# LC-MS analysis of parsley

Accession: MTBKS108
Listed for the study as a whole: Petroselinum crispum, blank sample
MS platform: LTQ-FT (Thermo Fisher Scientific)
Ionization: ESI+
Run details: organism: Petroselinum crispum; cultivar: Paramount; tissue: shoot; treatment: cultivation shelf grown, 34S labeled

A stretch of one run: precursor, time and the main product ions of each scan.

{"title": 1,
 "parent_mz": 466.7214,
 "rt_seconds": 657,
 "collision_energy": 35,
 "mz": [382.7706],
 "intensity": [999]}

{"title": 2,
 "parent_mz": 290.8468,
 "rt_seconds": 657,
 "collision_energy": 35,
 "mz": [206.8483],
 "intensity": [999]}

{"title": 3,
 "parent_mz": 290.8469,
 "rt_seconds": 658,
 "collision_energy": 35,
 "mz": [206.8021],
 "intensity": [999]}

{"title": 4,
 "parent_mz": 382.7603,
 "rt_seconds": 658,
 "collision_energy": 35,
 "mz": [298.7874],
 "intensity": [999]}

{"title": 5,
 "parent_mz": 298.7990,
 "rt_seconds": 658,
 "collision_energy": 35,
 "mz": [214.8008],
 "intensity": [999]}

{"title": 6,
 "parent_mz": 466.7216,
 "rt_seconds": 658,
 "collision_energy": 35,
 "mz": [382.7469],
 "intensity": [999]}

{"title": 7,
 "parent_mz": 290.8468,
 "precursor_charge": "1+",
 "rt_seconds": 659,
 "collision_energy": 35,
 "mz": [206.8114],
 "intensity": [999]}

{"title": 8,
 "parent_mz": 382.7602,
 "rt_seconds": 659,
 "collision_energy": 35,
 "mz": [298.7814],
 "intensity": [999]}

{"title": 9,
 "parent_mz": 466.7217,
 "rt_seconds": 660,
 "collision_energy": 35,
 "mz": [382.7611],
 "intensity": [999]}

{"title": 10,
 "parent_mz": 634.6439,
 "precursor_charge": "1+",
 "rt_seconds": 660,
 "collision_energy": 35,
 "mz": [382.7887, 466.6071, 550.5402],
 "intensity": [77, 311, 999]}

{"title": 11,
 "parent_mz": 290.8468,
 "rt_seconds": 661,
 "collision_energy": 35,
 "mz": [206.8447],
 "intensity": [999]}

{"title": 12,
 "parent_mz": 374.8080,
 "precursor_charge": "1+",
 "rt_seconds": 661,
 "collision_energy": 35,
 "mz": [214.8953, 290.7582],
 "intensity": [37, 999]}

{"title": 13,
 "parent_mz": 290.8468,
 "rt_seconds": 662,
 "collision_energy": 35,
 "mz": [206.8135],
 "intensity": [999]}

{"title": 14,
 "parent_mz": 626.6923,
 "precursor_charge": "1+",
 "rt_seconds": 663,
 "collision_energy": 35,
 "mz": [458.7121, 542.4832],
 "intensity": [128, 999]}

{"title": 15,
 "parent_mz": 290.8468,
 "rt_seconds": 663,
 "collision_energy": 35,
 "mz": [206.8257],
 "intensity": [999]}

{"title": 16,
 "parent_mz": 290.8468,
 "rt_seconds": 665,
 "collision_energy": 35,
 "mz": [206.8317],
 "intensity": [999]}

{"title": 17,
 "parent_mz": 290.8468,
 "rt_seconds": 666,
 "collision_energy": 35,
 "mz": [206.8258],
 "intensity": [999]}

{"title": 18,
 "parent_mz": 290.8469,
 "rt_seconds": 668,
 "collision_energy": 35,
 "mz": [206.7741],
 "intensity": [999]}

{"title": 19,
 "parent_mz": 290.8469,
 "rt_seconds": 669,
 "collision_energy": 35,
 "mz": [206.8087],
 "intensity": [999]}

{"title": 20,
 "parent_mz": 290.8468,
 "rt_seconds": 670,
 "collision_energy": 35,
 "mz": [206.8038],
 "intensity": [999]}

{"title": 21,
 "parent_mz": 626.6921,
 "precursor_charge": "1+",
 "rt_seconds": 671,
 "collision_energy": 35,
 "mz": [542.5178],
 "intensity": [999]}

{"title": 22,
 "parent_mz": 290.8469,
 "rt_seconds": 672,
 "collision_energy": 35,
 "mz": [206.8110],
 "intensity": [999]}

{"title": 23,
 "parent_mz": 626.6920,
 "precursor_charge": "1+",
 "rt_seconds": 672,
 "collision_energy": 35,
 "mz": [458.0115, 458.7032, 520.7186, 542.4970],
 "intensity": [39, 131, 51, 999]}

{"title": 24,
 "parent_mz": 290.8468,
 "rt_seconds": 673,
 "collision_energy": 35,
 "mz": [206.8386],
 "intensity": [999]}

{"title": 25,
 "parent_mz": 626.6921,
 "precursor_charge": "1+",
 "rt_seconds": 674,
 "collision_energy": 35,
 "mz": [458.0123, 520.5798, 542.4809],
 "intensity": [48, 55, 999]}

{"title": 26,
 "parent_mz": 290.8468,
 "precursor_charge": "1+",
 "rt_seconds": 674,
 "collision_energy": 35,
 "mz": [206.8284],
 "intensity": [999]}

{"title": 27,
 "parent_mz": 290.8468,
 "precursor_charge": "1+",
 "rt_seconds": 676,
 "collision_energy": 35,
 "mz": [206.8934],
 "intensity": [999]}

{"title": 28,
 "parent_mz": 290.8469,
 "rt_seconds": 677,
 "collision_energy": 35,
 "mz": [206.8376],
 "intensity": [999]}

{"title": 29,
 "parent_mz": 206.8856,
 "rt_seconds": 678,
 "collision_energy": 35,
 "mz": [122.8518],
 "intensity": [999]}

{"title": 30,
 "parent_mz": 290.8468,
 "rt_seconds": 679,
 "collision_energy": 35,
 "mz": [206.8400],
 "intensity": [999]}

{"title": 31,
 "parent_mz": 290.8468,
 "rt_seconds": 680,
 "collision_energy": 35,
 "mz": [206.8390],
 "intensity": [999]}

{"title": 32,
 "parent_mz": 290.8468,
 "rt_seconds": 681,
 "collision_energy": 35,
 "mz": [206.8309],
 "intensity": [999]}

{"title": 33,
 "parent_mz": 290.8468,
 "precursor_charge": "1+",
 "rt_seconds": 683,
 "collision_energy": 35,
 "mz": [206.8062],
 "intensity": [999]}

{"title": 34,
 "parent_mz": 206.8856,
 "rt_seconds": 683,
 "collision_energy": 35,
 "mz": [122.8186],
 "intensity": [999]}

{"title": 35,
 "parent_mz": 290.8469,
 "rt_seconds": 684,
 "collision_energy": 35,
 "mz": [206.8049],
 "intensity": [999]}

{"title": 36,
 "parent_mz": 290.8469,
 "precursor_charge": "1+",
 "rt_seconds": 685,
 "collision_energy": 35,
 "mz": [206.8348],
 "intensity": [999]}

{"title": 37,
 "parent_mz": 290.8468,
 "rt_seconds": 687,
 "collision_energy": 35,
 "mz": [206.8344],
 "intensity": [999]}

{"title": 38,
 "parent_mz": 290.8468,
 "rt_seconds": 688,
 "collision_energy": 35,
 "mz": [206.8252],
 "intensity": [999]}

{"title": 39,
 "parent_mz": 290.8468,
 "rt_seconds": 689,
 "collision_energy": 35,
 "mz": [206.8323],
 "intensity": [999]}

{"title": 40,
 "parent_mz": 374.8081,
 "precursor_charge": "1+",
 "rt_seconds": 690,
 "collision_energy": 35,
 "mz": [290.8177],
 "intensity": [999]}
